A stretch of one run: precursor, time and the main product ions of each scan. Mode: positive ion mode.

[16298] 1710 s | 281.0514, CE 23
# Major
281.052, 206.966, 241.737, 68.085

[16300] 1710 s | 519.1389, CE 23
# Major
299.061, 415.037, 173.065, 68.909

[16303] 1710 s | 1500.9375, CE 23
# Major
1029.892, 359.659, 563.821, 1091.187, 610.940, 1190.097, 238.695, 300.778, 830.805, 273.750, 227.257, 528.328, 503.088, 395.810

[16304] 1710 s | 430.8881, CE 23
# Major
361.026, 77.955, 75.036, 58.974, 211.205, 167.863, 327.656, 58.008, 120.840

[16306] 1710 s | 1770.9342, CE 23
# Major
773.553, 328.269, 1073.046, 260.335, 959.217, 297.439, 380.794, 503.527, 293.624, 271.833

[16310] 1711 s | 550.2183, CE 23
# Major
371.449, 90.934, 188.075, 247.930, 78.065, 72.957

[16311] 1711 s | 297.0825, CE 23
# Major
202.090, 156.979, 147.944, 237.821

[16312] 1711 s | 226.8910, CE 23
# Minor
203.097, 90.976
# Major
203.085

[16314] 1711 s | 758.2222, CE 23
# Minor
239.095, 221.085, 167.056, 149.045, 225.043, 758.218, 295.104, 80.948, 341.017, 369.118, 283.698, 608.292, 122.839, 189.868
# Major
299.062, 429.088, 355.070, 503.107, 415.036, 359.029, 281.051

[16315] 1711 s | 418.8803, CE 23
# Major
387.270, 401.875, 206.107, 160.106, 381.701, 57.074

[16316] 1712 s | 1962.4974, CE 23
# Major
202.066, 706.520, 206.049, 473.649, 1682.344, 456.986, 263.149, 196.422

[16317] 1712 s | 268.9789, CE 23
# Major
255.234, 98.991, 62.966, 58.924, 55.952

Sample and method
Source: Homo sapiens
Acquired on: Thermo Orbitrap Exploris 240
Study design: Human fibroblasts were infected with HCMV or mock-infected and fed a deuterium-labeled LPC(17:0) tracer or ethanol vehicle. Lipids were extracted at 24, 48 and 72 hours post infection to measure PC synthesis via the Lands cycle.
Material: cultured fibroblast cells
Strain: HFF-hTERT fibroblasts
Time: 24 hours post infection
Treatment: mock infection
Sample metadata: infection status: Uninfected
Study: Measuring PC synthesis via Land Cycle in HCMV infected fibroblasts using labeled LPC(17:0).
